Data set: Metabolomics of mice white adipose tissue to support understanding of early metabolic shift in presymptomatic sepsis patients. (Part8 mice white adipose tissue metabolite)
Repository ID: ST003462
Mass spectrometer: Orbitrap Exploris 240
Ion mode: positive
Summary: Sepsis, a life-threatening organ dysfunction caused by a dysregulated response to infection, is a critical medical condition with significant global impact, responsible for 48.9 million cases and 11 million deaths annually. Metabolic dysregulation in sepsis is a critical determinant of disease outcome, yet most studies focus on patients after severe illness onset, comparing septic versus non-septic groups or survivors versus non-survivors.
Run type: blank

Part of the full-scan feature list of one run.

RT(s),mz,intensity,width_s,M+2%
424,453.344,4.7e5,3,-
425,489.315,9.9e5,3,-
426,88.022,6.8e5,3,-
427,511.328,8.8e5,3,-
427,241.204,3.5e6,3,-
428,533.341,9.3e5,3,-
428,280.238,5.5e5,3,-
429,352.160,2.9e7,3,3
429,275.113,1.5e7,3,2
429,357.116,6.6e6,3,-
429,159.065,2.7e6,5,-
429,366.176,1.1e6,3,-
429,219.138,9.5e5,3,-
429,373.090,8.8e5,3,-
429,555.354,8.1e5,3,-
429,335.134,5.4e5,3,-
429,229.143,4.8e5,3,-
429,229.227,9.0e5,3,-
429,241.141,4.9e5,4,-
430,577.367,7.3e5,3,-
430,321.131,5.6e5,3,-
431,209.201,7.0e6,3,-
431,599.380,5.5e5,3,-
431,223.130,5.0e5,5,-
431,107.085,4.9e5,5,-
433,251.185,1.9e6,5,-
433,218.211,5.2e6,3,-
435,183.078,3.1e6,3,-
435,177.112,1.3e6,3,-
435,103.039,1.2e6,3,-
435,155.047,1.2e6,3,-
435,199.094,8.2e5,3,-
435,121.050,5.6e5,3,-
435,127.015,5.4e5,3,-
436,488.158,2.0e6,4,-
436,189.037,1.0e6,3,-
437,161.096,3.6e6,3,-
437,181.071,1.3e6,3,-
437,88.022,1.2e6,3,-
437,163.061,1.1e6,4,-
437,179.107,9.3e5,3,-
437,223.130,8.4e5,3,-
437,151.112,7.9e5,4,-
437,179.961,7.7e5,3,-
437,133.101,5.7e5,3,-
437,202.144,5.4e5,3,-
437,225.043,3.7e6,3,-
437,231.207,2.4e6,3,-
437,265.035,1.3e6,3,-
437,227.022,7.8e5,3,-
437,203.128,5.0e5,3,-
437,189.112,4.7e5,3,-
437,226.042,4.5e5,3,-
438,367.238,2.4e6,3,-
439,163.133,1.6e7,3,-
439,107.070,7.3e6,3,-
439,89.060,4.8e6,3,-
439,101.096,1.9e6,3,-
439,172.133,1.7e6,4,-
439,227.125,1.3e6,3,-
439,185.115,1.0e6,3,-
439,155.107,8.5e5,7,-
439,83.086,4.9e5,4,-
440,195.099,6.3e5,3,-
441,129.091,8.3e5,3,-
441,211.094,6.3e5,3,-
442,198.149,1.1e6,3,-
442,171.149,3.5e7,3,-
442,89.071,1.7e6,3,-
442,177.127,7.8e5,3,-
442,186.149,5.8e5,5,-
443,322.210,4.3e6,3,-
443,300.228,3.8e6,3,-
443,255.207,2.5e6,3,-
443,227.212,4.9e5,3,-
444,200.165,5.8e6,3,-
444,254.173,2.8e6,3,-
444,222.146,2.2e6,3,-
444,183.138,1.2e6,3,-
444,95.085,1.1e6,3,-
444,207.159,8.1e5,3,-
444,201.149,6.7e5,3,-
444,113.096,5.6e5,3,-
444,165.127,5.3e5,3,-
444,225.043,2.4e6,4,-
444,289.212,1.2e6,2,-
444,265.035,8.9e5,3,-
444,227.022,5.6e5,3,-
445,805.063,5.4e5,3,-
446,350.181,2.0e6,3,-
446,355.136,1.1e6,3,-
448,309.227,7.7e5,5,-
449,255.157,6.1e5,3,-
452,187.126,9.7e6,3,-
454,212.164,1.2e6,5,-
454,214.090,3.5e6,4,-
454,236.072,7.9e5,3,-
454,158.027,7.5e5,4,-
455,214.180,1.9e6,3,-
455,236.162,8.9e5,3,-
455,268.188,8.2e5,3,-
455,197.151,7.8e5,4,-
455,109.065,5.2e5,3,-
456,364.197,7.6e6,3,-
456,369.152,3.0e6,3,-
456,287.149,2.2e6,3,-
456,347.170,1.3e6,3,-
457,203.128,8.1e5,3,-
457,216.196,7.8e5,2,-
457,439.278,5.9e5,3,-
458,181.122,9.7e5,3,-
458,461.291,8.2e5,3,-
458,505.317,9.4e5,3,-
458,483.304,7.5e5,3,-
458,527.330,7.3e5,3,-
459,246.243,6.2e6,3,-
459,381.254,1.2e6,3,-
459,549.343,6.3e5,3,-
460,87.044,2.3e6,3,-
460,205.143,1.2e6,3,-
460,186.149,6.9e5,4,-
460,241.141,6.8e5,3,-
460,332.161,2.7e6,3,-
460,257.222,1.2e6,3,-
460,144.138,7.0e5,3,-
460,337.116,6.3e5,3,-
460,315.134,6.1e5,3,-
461,163.075,8.3e5,3,-
462,87.080,1.3e7,5,-
463,259.238,1.7e6,3,-
464,226.180,1.2e7,3,-
464,244.191,4.8e6,3,-
464,266.173,2.1e6,3,-
464,339.054,1.2e6,3,-
464,200.165,5.4e5,3,-
464,267.195,4.8e5,3,-
464,299.062,2.8e6,3,-
464,378.212,1.4e6,3,-
464,495.224,1.2e6,3,-
464,297.046,6.1e5,5,-
464,300.061,5.6e5,5,-
464,313.077,5.1e5,3,-
465,95.085,6.0e5,6,-
465,199.180,4.9e5,4,-
466,228.196,7.2e7,3,1
466,250.178,2.5e7,4,-
466,87.080,2.0e7,3,-
466,282.204,1.8e7,4,-
466,211.169,6.0e6,4,-
466,193.159,5.6e6,4,-
466,175.148,3.4e6,4,-
466,229.180,2.6e6,4,-
466,266.152,2.6e6,4,-
466,202.078,1.5e6,14,-
466,243.195,1.3e6,4,-
466,298.178,1.2e6,4,-
466,177.055,1.2e6,3,-
466,163.112,1.1e6,3,-
466,242.211,1.1e6,4,-
466,227.212,7.4e5,3,-
466,109.101,7.0e5,5,-
466,477.366,6.3e5,3,-
466,163.039,4.6e5,4,-
467,255.159,5.2e5,5,-
469,346.223,6.9e5,4,-
469,191.164,5.0e5,3,-
470,223.064,4.4e7,3,-
470,87.080,2.3e7,4,-
470,263.056,6.3e6,3,-
470,224.063,5.9e6,3,-
470,225.061,4.4e6,3,-
470,448.218,2.0e6,3,-
470,225.043,1.8e6,3,-
470,237.079,1.1e6,3,-
470,264.055,8.3e5,3,-
470,207.032,6.4e5,3,-
470,265.053,5.8e5,3,-
470,239.059,5.4e5,3,-
470,240.196,6.2e5,3,-
471,265.104,1.1e6,3,-
471,170.154,8.2e5,3,-
471,237.157,7.4e5,3,-
471,308.170,6.7e5,4,-
472,158.154,5.1e6,3,-
472,317.243,7.2e5,3,-
472,81.070,5.3e5,4,-
472,87.080,2.6e7,3,-
473,327.008,1.7e7,3,98
473,251.000,5.2e6,3,68
473,331.002,5.0e6,3,12
473,174.992,1.4e6,3,-
473,350.987,6.2e5,3,-
473,348.990,5.5e5,3,-
473,254.994,5.3e5,3,-
473,98.984,4.9e5,3,-
474,73.065,8.3e6,21,-
474,534.255,1.1e6,3,-
474,392.228,5.2e5,3,-
476,72.081,5.8e6,339,-
476,202.180,7.0e5,3,-
477,620.291,7.3e5,3,-
477,242.211,5.6e5,3,-
477,338.342,9.5e6,21,-
478,225.149,1.4e6,3,-
478,376.298,5.6e5,21,-
479,83.086,5.5e6,3,-
479,239.162,5.2e6,3,-
479,199.169,4.6e6,3,-
479,139.148,1.2e6,3,-
479,81.070,1.2e6,3,-
479,97.101,4.6e5,5,-
479,249.185,6.6e5,5,-
479,309.204,5.4e5,5,-
480,87.080,3.0e7,8,-
480,101.096,3.8e6,6,-
481,360.324,2.9e6,20,-
481,339.345,2.4e6,20,-
481,225.196,1.4e6,3,-
481,209.154,1.3e6,3,-
481,371.240,1.2e6,72,-
481,228.269,9.2e5,3,-
481,274.274,3.3e7,3,2
481,295.190,4.9e5,3,-
482,299.062,6.7e5,9,-
483,288.290,9.1e5,7,-
484,227.201,6.4e5,4,-
485,415.211,2.2e7,3,5
485,432.238,1.3e7,3,5
485,302.269,1.1e6,3,-
485,446.254,9.7e5,3,-
485,119.086,9.1e5,3,-
485,437.194,8.5e5,3,-
485,460.270,6.1e5,3,-
485,87.080,2.7e7,4,-
485,249.206,1.5e6,5,-
487,230.248,7.5e5,3,-
487,214.253,4.8e5,3,-
488,287.269,9.6e6,3,2
488,231.159,2.9e6,3,-
488,171.102,2.0e6,3,-
488,129.055,8.1e5,3,-
488,189.112,7.6e5,3,-
488,430.347,6.1e5,3,-
489,288.290,3.5e6,3,-
489,227.164,2.1e6,4,-
489,209.154,1.6e6,4,-
489,249.146,7.6e5,3,-
489,87.080,2.7e7,4,-
489,256.227,2.9e6,3,-
489,221.117,1.4e6,3,-
489,278.209,1.3e6,3,-
489,277.180,1.1e6,3,-
489,310.235,7.8e5,3,-
490,172.170,1.7e6,3,-
490,290.269,1.1e6,3,-
493,311.128,5.4e5,3,-
493,279.102,1.3e7,4,2
493,251.070,3.1e6,3,-
493,347.125,1.2e6,5,-
495,149.023,1.4e6,5,-
495,177.055,7.2e5,3,-
495,251.128,5.1e5,3,-
495,239.162,8.9e5,4,-
495,645.401,8.9e5,3,-
495,263.081,4.6e5,3,-
496,87.080,2.8e7,7,-
496,101.096,6.1e6,126,-
496,325.143,5.7e6,4,-
496,557.348,1.7e6,3,-
496,601.375,1.5e6,3,-
496,111.117,9.3e5,5,-
496,229.143,7.6e5,3,-
496,304.300,6.9e5,4,-
497,223.064,9.2e6,3,-
497,297.082,3.9e6,3,-
497,315.093,1.7e6,3,-
497,513.322,1.5e6,3,-
497,337.075,1.5e6,3,-
497,491.309,1.4e6,3,-
497,299.062,1.2e6,3,-
497,224.062,1.1e6,3,-
497,535.837,1.1e6,3,-
497,332.120,1.0e6,3,-
497,469.296,9.9e5,3,-
497,225.061,8.9e5,3,-
497,298.082,8.4e5,3,-
497,299.078,5.4e5,3,-
497,430.888,4.8e5,3,-
497,288.290,1.5e6,3,-
497,788.480,4.7e5,3,-
497,432.885,4.6e5,3,-
498,268.227,7.9e5,4,-
498,700.426,5.1e5,4,-
498,744.453,5.0e5,3,-
499,325.201,6.5e5,3,-
499,185.154,4.7e5,3,-
500,645.401,1.2e6,4,-
500,667.414,8.7e5,3,-
500,689.427,5.3e5,4,-
501,579.361,2.8e6,3,-
501,601.374,2.2e6,4,-
501,623.388,1.8e6,3,-
501,209.190,8.0e5,3,-
501,249.183,7.5e5,5,-
501,191.179,7.4e5,5,-
501,535.335,3.6e6,3,-
501,557.348,3.2e6,4,-
501,310.201,7.6e5,3,-
502,87.080,2.6e7,3,-
502,513.322,3.4e6,3,-
502,491.309,2.9e6,4,-
502,327.078,2.6e6,3,-
502,469.296,2.6e6,3,-
502,294.206,1.3e6,3,-
502,221.117,5.7e5,3,-
502,682.290,5.4e5,60,-
502,447.283,2.3e6,3,-
502,788.479,1.7e6,3,-
502,425.270,1.6e6,3,-
502,231.159,1.6e6,3,-
502,832.505,1.2e6,4,-
502,403.257,7.8e5,3,-
502,175.096,7.8e5,3,-
502,876.531,7.5e5,3,-
503,700.427,2.2e6,4,10
503,656.400,2.2e6,3,-
503,744.453,2.0e6,3,12
503,612.374,1.7e6,3,-
503,436.269,4.9e5,3,-
504,568.348,1.3e6,3,-
504,524.322,9.4e5,3,-
504,480.296,6.3e5,4,-
504,309.206,1.8e6,3,-
505,345.275,3.0e6,3,-
506,239.164,1.9e6,3,-
506,189.073,1.3e6,139,-
506,183.102,5.4e5,4,-
507,310.201,8.8e5,3,-
507,297.204,6.3e5,62,-
508,331.188,9.3e5,3,-
508,301.249,6.7e5,3,-
509,324.274,2.9e6,4,-
509,291.195,1.2e6,4,-
510,343.296,3.1e6,3,-
510,365.278,7.1e5,3,-
511,299.162,3.4e6,3,-
511,221.117,1.2e6,5,-
511,280.248,9.0e5,3,-
511,263.222,5.4e5,3,-
512,161.096,3.0e6,3,-
512,277.180,2.8e6,3,-
512,354.285,2.1e6,4,-
512,203.107,1.7e6,3,-
512,238.144,6.5e5,3,-
517,235.169,1.1e6,4,-
517,256.300,7.5e5,5,-
518,302.305,4.3e6,3,-
520,87.044,5.5e5,4,-
520,245.175,6.5e6,3,-
520,115.039,4.6e6,3,-
520,171.102,3.1e6,3,-
520,267.157,7.6e5,3,-
520,189.112,6.7e5,3,-
520,129.055,6.2e5,4,-
522,332.279,5.7e5,3,-
522,297.242,5.1e5,4,-
522,337.235,4.6e5,3,-
522,315.264,8.5e5,5,-
522,382.295,5.1e5,3,-
524,87.080,2.4e7,4,-
526,212.201,5.0e5,4,-
526,267.172,4.6e5,7,-
526,249.185,3.3e6,4,-
527,73.065,7.8e6,22,-
527,132.958,2.1e6,202,-
528,451.276,1.1e6,5,-
528,87.080,2.9e7,7,-
528,435.302,1.2e7,5,5
528,94.180,1.1e6,3,-
528,868.656,6.4e5,4,-
528,839.640,5.9e5,3,-
528,503.289,5.7e5,5,-
528,646.936,5.3e5,2,-
528,613.170,5.3e5,5,-
528,94.291,5.2e5,3,-
529,430.346,4.0e8,4,4
529,842.659,2.0e8,3,16
529,825.632,5.0e7,3,17
529,377.299,4.6e7,4,4
529,847.614,2.7e7,3,15
529,359.288,1.3e7,4,4
529,358.282,9.3e6,4,-
529,395.309,9.0e6,4,4
529,93.630,8.6e6,3,-
529,93.741,4.5e6,3,-
529,429.340,3.7e6,3,-
529,841.653,3.4e6,3,-
529,879.551,2.4e6,3,28
529,540.269,2.3e6,4,10
529,467.239,2.1e6,4,-
